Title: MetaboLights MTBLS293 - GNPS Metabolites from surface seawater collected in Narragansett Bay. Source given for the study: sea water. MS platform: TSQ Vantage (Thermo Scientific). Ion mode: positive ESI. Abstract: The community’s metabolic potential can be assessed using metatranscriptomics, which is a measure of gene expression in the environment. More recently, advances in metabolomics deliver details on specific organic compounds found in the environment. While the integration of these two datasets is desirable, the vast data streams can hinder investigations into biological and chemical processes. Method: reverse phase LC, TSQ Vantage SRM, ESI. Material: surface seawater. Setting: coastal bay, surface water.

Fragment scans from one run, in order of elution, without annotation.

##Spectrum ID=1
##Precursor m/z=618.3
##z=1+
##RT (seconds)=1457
(230.8, 126)
(266.9, 46)
(267.9, 24)
(279.0, 28)
(316.2, 47)
(351.0, 32)
(355.1, 41)
(381.8, 238)
(392.5, 212)
(415.3, 95)
(425.8, 67)
(428.0, 99)
(456.4, 33)
(462.0, 35)
(468.4, 26)
(481.5, 46)
(483.0, 79)
(487.5, 27)
(502.2, 45)
(517.3, 25)
(536.1, 52)
(537.1, 22)
(538.5, 94)
(541.3, 117)
(560.6, 31)
(574.7, 46)
(577.0, 178)
(581.1, 74)
(582.9, 67)
(600.3, 999)
(601.4, 85)
//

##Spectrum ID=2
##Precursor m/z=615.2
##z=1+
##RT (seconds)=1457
(227.2, 125)
(228.7, 100)
(246.8, 81)
(265.1, 140)
(266.0, 36)
(315.1, 999)
(316.2, 222)
(333.4, 25)
(357.1, 225)
(360.8, 162)
(389.1, 347)
(403.1, 38)
(431.0, 41)
(435.0, 34)
(452.0, 23)
(459.1, 29)
(469.1, 24)
(482.1, 23)
(487.4, 23)
(489.2, 38)
(509.3, 32)
(513.1, 141)
(523.2, 39)
(525.4, 22)
(527.3, 61)
(539.3, 61)
(555.1, 390)
(556.2, 83)
(567.7, 44)
(572.7, 27)
(579.3, 51)
(584.9, 23)
(586.9, 38)
(596.9, 143)
(597.4, 415)
(598.1, 44)
//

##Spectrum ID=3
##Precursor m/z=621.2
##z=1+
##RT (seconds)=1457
(219.1, 29)
(229.0, 65)
(247.2, 21)
(253.0, 20)
(264.3, 74)
(270.9, 459)
(272.0, 48)
(289.0, 266)
(290.0, 31)
(291.0, 24)
(321.5, 22)
(322.3, 45)
(345.0, 999)
(346.0, 88)
(347.2, 37)
(353.4, 24)
(385.2, 42)
(420.5, 27)
(423.1, 21)
(455.7, 22)
(461.5, 69)
(475.3, 24)
(513.3, 43)
(514.0, 27)
(524.8, 34)
(542.9, 34)
(561.1, 35)
(562.5, 43)
(563.2, 62)
(569.5, 25)
(586.0, 108)
(603.4, 111)
(604.2, 55)
(604.9, 55)
(621.1, 121)
//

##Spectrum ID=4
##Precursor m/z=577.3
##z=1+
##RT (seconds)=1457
(241.1, 195)
(242.3, 198)
(243.2, 41)
(259.1, 131)
(260.1, 93)
(307.9, 30)
(333.2, 36)
(334.4, 40)
(335.3, 24)
(351.3, 325)
(352.2, 194)
(353.1, 97)
(487.3, 30)
(498.4, 43)
(519.4, 28)
(524.1, 52)
(533.5, 23)
(542.9, 21)
(543.4, 45)
(560.1, 872)
(561.2, 999)
//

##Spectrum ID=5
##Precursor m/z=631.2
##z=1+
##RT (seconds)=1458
(264.4, 24)
(269.1, 21)
(277.2, 23)
(313.2, 37)
(331.1, 161)
(333.3, 101)
(335.3, 26)
(355.1, 25)
(372.0, 31)
(372.9, 69)
(387.2, 53)
(404.1, 27)
(405.0, 142)
(409.6, 35)
(528.8, 23)
(574.2, 31)
(612.0, 109)
(613.0, 999)
//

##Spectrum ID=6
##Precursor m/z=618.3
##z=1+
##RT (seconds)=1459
(260.4, 109)
(275.2, 71)
(317.2, 72)
(362.9, 60)
(372.3, 27)
(392.4, 574)
(394.3, 67)
(431.2, 119)
(442.3, 23)
(443.2, 43)
(476.6, 112)
(492.4, 91)
(515.3, 34)
(521.5, 102)
(546.0, 37)
(551.3, 102)
(554.5, 64)
(559.3, 98)
(560.6, 35)
(571.1, 49)
(573.5, 58)
(591.3, 366)
(600.2, 343)
(600.7, 43)
(601.2, 999)
(618.6, 40)
//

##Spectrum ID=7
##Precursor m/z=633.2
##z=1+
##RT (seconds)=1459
(206.9, 35)
(218.9, 49)
(245.1, 43)
(251.1, 42)
(271.0, 44)
(273.1, 61)
(282.9, 37)
(297.0, 46)
(316.3, 67)
(331.2, 129)
(333.2, 208)
(337.1, 148)
(339.0, 51)
(374.9, 999)
(377.2, 68)
(380.0, 32)
(389.2, 44)
(405.0, 265)
(407.1, 373)
(408.3, 95)
(496.9, 54)
(513.4, 36)
(535.3, 133)
(551.6, 39)
(555.5, 40)
(561.2, 41)
(572.7, 64)
(573.3, 330)
(574.5, 67)
(579.3, 68)
(597.2, 33)
(601.1, 43)
(610.2, 54)
(614.7, 192)
(615.3, 820)
(633.6, 54)
//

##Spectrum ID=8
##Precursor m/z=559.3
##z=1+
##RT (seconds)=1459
(161.1, 87)
(165.1, 89)
(177.1, 92)
(199.4, 261)
(200.2, 69)
(215.2, 97)
(217.2, 112)
(218.4, 134)
(231.3, 167)
(235.2, 139)
(240.1, 105)
(241.3, 999)
(242.1, 612)
(259.2, 397)
(260.3, 141)
(278.4, 110)
(283.2, 97)
(302.5, 100)
(316.3, 145)
(333.1, 455)
(334.2, 429)
(352.3, 140)
(368.1, 72)
(408.2, 112)
(411.1, 104)
(425.5, 138)
(450.3, 142)
(460.0, 75)
(477.2, 85)
(478.9, 157)
(499.4, 131)
(511.3, 108)
(541.2, 291)
(542.2, 180)
(542.8, 165)
(543.5, 153)
//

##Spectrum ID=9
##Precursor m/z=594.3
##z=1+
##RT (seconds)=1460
(259.1, 147)
(328.9, 46)
(333.4, 113)
(351.1, 103)
(352.1, 33)
(353.4, 146)
(387.3, 73)
(397.2, 24)
(405.0, 78)
(430.3, 42)
(433.2, 41)
(463.3, 90)
(479.0, 49)
(500.0, 58)
(513.8, 44)
(514.3, 199)
(528.4, 26)
(542.6, 64)
(550.8, 129)
(553.9, 39)
(560.3, 317)
(561.3, 999)
(577.4, 44)
(578.0, 57)
(578.6, 64)
(579.3, 456)
//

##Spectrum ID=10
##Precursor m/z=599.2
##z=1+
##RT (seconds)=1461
(235.0, 22)
(341.0, 54)
(342.1, 64)
(342.9, 90)
(349.2, 22)
(355.4, 30)
(373.2, 283)
(374.4, 226)
(375.3, 182)
(423.3, 28)
(445.2, 36)
(503.3, 37)
(520.3, 29)
(521.5, 22)
(541.0, 53)
(542.6, 29)
(564.7, 45)
(572.9, 28)
(582.2, 288)
(583.2, 999)
//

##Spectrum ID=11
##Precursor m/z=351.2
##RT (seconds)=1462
(121.1, 21)
(147.0, 49)
(157.5, 22)
(159.0, 32)
(161.1, 74)
(163.1, 49)
(170.9, 23)
(173.1, 54)
(177.1, 26)
(231.1, 44)
(241.2, 175)
(243.2, 40)
(259.2, 521)
(263.3, 44)
(277.4, 38)
(309.5, 35)
(321.5, 33)
(323.2, 21)
(333.2, 999)
//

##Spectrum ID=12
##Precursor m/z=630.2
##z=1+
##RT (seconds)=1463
(211.2, 92)
(244.1, 38)
(254.0, 73)
(263.2, 67)
(270.4, 124)
(280.1, 55)
(284.1, 144)
(293.0, 40)
(300.0, 36)
(316.7, 50)
(330.2, 210)
(331.3, 77)
(333.4, 144)
(370.1, 37)
(371.2, 37)
(372.0, 351)
(386.4, 182)
(394.1, 44)
(403.8, 220)
(404.3, 41)
(410.0, 116)
(413.1, 40)
(447.4, 98)
(454.1, 53)
(483.3, 150)
(494.3, 73)
(502.3, 42)
(508.9, 78)
(512.1, 96)
(525.2, 40)
(535.1, 110)
(556.3, 40)
(569.3, 46)
(570.0, 147)
(611.3, 215)
(612.1, 999)
//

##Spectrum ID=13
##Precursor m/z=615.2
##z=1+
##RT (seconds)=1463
(199.3, 80)
(207.8, 36)
(223.0, 35)
(248.1, 38)
(264.9, 262)
(270.2, 38)
(315.2, 999)
(316.2, 525)
(317.3, 61)
(331.4, 103)
(332.1, 83)
(334.1, 48)
(357.0, 88)
(360.9, 37)
(361.9, 37)
(363.2, 84)
(389.3, 374)
(390.3, 141)
(405.2, 50)
(421.8, 38)
(487.1, 93)
(489.1, 44)
(494.0, 52)
(513.1, 80)
(514.4, 83)
(516.3, 34)
(543.1, 39)
(555.2, 288)
(556.0, 296)
(579.4, 42)
(580.2, 80)
(581.0, 61)
(595.8, 74)
(597.2, 142)
(598.1, 512)
(607.0, 62)
//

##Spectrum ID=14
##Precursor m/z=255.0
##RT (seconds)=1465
(87.9, 999)
(91.0, 33)
(96.9, 36)
(100.2, 75)
(107.1, 57)
(121.1, 114)
(130.1, 129)
(137.1, 75)
(149.1, 60)
(155.1, 56)
(157.1, 45)
(171.1, 68)
(172.1, 34)
(173.0, 56)
(183.2, 34)
(185.1, 92)
(195.1, 47)
(197.1, 79)
(198.2, 52)
(199.3, 63)
(203.2, 53)
(209.3, 95)
(212.2, 39)
(213.1, 247)
(214.0, 62)
(219.2, 148)
(221.0, 40)
(222.3, 75)
(224.3, 43)
(226.1, 50)
(234.0, 39)
(237.1, 479)
(239.1, 72)
(240.1, 54)
(242.6, 43)
(255.2, 232)
//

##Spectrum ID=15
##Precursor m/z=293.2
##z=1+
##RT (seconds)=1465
(101.0, 172)
(134.9, 97)
(145.1, 274)
(149.3, 91)
(159.0, 108)
(163.1, 270)
(171.1, 356)
(179.1, 91)
(181.3, 135)
(187.1, 104)
(193.1, 91)
(197.3, 111)
(199.2, 99)
(206.9, 558)
(209.4, 117)
(211.2, 274)
(214.1, 214)
(217.1, 152)
(219.1, 679)
(220.3, 773)
(233.2, 289)
(235.2, 145)
(237.0, 367)
(241.5, 93)
(242.2, 92)
(243.5, 195)
(251.0, 331)
(257.1, 271)
(263.5, 141)
(264.3, 132)
(265.4, 197)
(274.4, 270)
(275.1, 555)
(277.9, 94)
(279.3, 110)
(293.1, 999)
//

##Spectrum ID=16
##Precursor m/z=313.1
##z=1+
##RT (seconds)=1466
(90.9, 156)
(149.0, 412)
(204.9, 999)
(238.6, 185)
(254.9, 22)
(267.1, 35)
(291.2, 27)
(295.2, 44)
(296.1, 31)
(313.1, 108)
//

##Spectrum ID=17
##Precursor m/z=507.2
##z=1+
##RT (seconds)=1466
(179.0, 61)
(181.4, 45)
(214.2, 68)
(223.2, 50)
(227.2, 57)
(284.1, 999)
(295.3, 115)
(299.9, 87)
(309.2, 34)
(311.2, 321)
(318.1, 150)
(318.9, 116)
(332.8, 46)
(337.2, 114)
(346.4, 125)
(348.6, 94)
(375.4, 107)
(378.1, 141)
(381.1, 78)
(401.4, 60)
(420.2, 199)
(424.3, 70)
(439.3, 151)
(443.2, 157)
(446.9, 46)
(462.1, 405)
(463.0, 82)
(466.1, 65)
(471.3, 62)
(489.2, 839)
(507.6, 26)
//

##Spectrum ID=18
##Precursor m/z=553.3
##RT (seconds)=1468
(197.1, 178)
(235.4, 118)
(254.3, 41)
(259.2, 31)
(264.2, 115)
(265.1, 60)
(269.1, 65)
(271.1, 92)
(311.3, 33)
(337.2, 147)
(381.3, 62)
(382.5, 128)
(392.3, 172)
(408.9, 46)
(427.1, 191)
(432.3, 79)
(433.2, 97)
(439.3, 179)
(459.2, 73)
(461.3, 118)
(468.2, 76)
(471.1, 219)
(481.1, 98)
(492.5, 174)
(493.4, 999)
(495.2, 126)
(507.4, 59)
(508.1, 58)
(520.9, 111)
(525.6, 96)
(534.6, 331)
(535.3, 520)
(553.2, 62)
//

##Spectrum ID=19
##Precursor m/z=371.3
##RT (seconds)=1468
(111.1, 23)
(112.1, 25)
(128.9, 238)
(147.0, 345)
(173.3, 44)
(200.2, 20)
(203.0, 26)
(219.2, 27)
(227.2, 31)
(240.8, 99)
(245.1, 31)
(248.1, 23)
(254.3, 49)
(259.1, 999)
(264.0, 49)
(270.3, 24)
(284.1, 76)
(304.6, 24)
(311.3, 68)
(315.0, 81)
(328.0, 21)
(329.4, 66)
(330.2, 91)
(347.7, 38)
(352.8, 107)
(353.4, 151)
(354.2, 65)
(371.3, 231)
//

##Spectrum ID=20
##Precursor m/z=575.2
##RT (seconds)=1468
(239.2, 43)
(241.1, 54)
(254.2, 20)
(256.9, 28)
(280.1, 82)
(309.4, 21)
(318.9, 165)
(320.1, 27)
(320.9, 154)
(321.9, 25)
(323.4, 25)
(341.1, 40)
(349.2, 706)
(375.1, 65)
(393.3, 37)
(467.5, 27)
(470.3, 40)
(477.3, 46)
(516.5, 135)
(519.5, 64)
(530.3, 28)
(538.7, 49)
(541.1, 91)
(556.6, 35)
(557.3, 999)
(560.2, 30)
(566.6, 77)
(575.5, 64)
//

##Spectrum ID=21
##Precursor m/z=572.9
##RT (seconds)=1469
(271.5, 37)
(307.3, 26)
(316.9, 470)
(318.1, 62)
(319.0, 999)
(411.0, 39)
(412.2, 59)
(453.0, 22)
(491.4, 32)
(510.1, 27)
(511.1, 28)
(537.2, 20)
(554.3, 145)
(554.9, 31)
(563.5, 66)
//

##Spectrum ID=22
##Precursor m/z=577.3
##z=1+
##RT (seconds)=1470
(241.2, 124)
(259.2, 159)
(333.2, 58)
(351.2, 379)
(559.2, 999)
//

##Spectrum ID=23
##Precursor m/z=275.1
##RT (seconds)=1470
(91.0, 29)
(104.9, 70)
(115.0, 7)
(119.0, 9)
(133.1, 8)
(156.8, 8)
(169.1, 83)
(190.9, 45)
(193.2, 14)
(197.0, 125)
(198.2, 8)
(204.0, 34)
(205.3, 12)
(215.0, 19)
(216.2, 14)
(217.1, 31)
(219.0, 42)
(226.1, 9)
(228.2, 25)
(229.0, 314)
(230.3, 28)
(232.2, 19)
(233.2, 9)
(239.2, 9)
(242.3, 16)
(243.2, 14)
(245.1, 18)
(247.0, 56)
(257.1, 172)
(260.0, 113)
(261.1, 9)
(275.1, 999)
//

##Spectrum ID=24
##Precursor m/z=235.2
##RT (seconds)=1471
(128.8, 33)
(138.9, 23)
(179.1, 999)
(193.0, 109)
(194.1, 62)
(214.6, 23)
(217.1, 25)
(219.2, 28)
(235.2, 373)
//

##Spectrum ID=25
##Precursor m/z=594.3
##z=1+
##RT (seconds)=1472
(241.3, 54)
(259.2, 121)
(333.3, 143)
(351.3, 248)
(559.2, 999)
(577.3, 451)
//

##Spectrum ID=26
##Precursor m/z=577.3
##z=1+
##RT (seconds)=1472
(241.2, 172)
(242.1, 47)
(259.2, 146)
(260.2, 53)
(333.2, 53)
(351.2, 354)
(352.2, 155)
(559.2, 999)
(560.2, 490)
//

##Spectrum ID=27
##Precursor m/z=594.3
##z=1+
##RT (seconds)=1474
(241.3, 34)
(242.3, 48)
(259.1, 41)
(260.2, 35)
(333.2, 22)
(334.2, 111)
(351.2, 117)
(352.3, 118)
(512.3, 26)
(559.2, 263)
(560.2, 999)
(577.0, 69)
(578.2, 394)
//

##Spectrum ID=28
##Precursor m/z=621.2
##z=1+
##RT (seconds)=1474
(198.9, 102)
(211.0, 24)
(212.9, 30)
(228.9, 29)
(241.2, 30)
(253.0, 38)
(271.0, 999)
(271.9, 37)
(289.1, 52)
(315.1, 24)
(321.2, 63)
(326.7, 21)
(345.0, 563)
(346.1, 31)
(417.2, 31)
(443.6, 21)
(473.2, 57)
(513.3, 51)
(522.9, 37)
(525.2, 97)
(565.3, 81)
(579.2, 20)
(602.3, 26)
(603.2, 165)
(621.2, 153)
//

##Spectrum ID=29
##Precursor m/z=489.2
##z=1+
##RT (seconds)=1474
(155.0, 133)
(211.3, 27)
(225.1, 999)
(226.1, 76)
(236.8, 34)
(252.2, 99)
(276.5, 30)
(282.3, 85)
(288.3, 77)
(299.2, 30)
(304.2, 27)
(305.1, 58)
(313.2, 26)
(328.4, 42)
(330.5, 31)
(333.1, 33)
(362.6, 20)
(364.5, 38)
(371.1, 61)
(384.4, 37)
(395.2, 797)
(396.0, 65)
(406.0, 89)
(408.5, 48)
(417.2, 100)
(431.4, 20)
(432.2, 75)
(433.0, 81)
(443.2, 23)
(445.4, 62)
(448.2, 28)
(470.4, 230)
(471.1, 204)
(471.6, 24)
(489.2, 299)
//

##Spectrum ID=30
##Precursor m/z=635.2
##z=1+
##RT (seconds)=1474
(204.0, 57)
(263.0, 44)
(299.2, 45)
(311.3, 29)
(317.2, 45)
(333.2, 132)
(335.3, 207)
(357.1, 31)
(359.0, 44)
(371.2, 32)
(377.1, 247)
(391.1, 41)
(406.9, 39)
(409.1, 231)
(423.4, 35)
(437.5, 34)
(451.4, 201)
(465.1, 33)
(478.3, 52)
(494.2, 58)
(495.1, 30)
(519.2, 63)
(535.2, 119)
(537.3, 331)
(547.1, 59)
(558.3, 45)
(561.2, 112)
(562.4, 34)
(574.1, 60)
(575.4, 42)
(576.1, 103)
(589.6, 41)
(599.1, 174)
(615.3, 53)
(616.2, 89)
(617.2, 999)
//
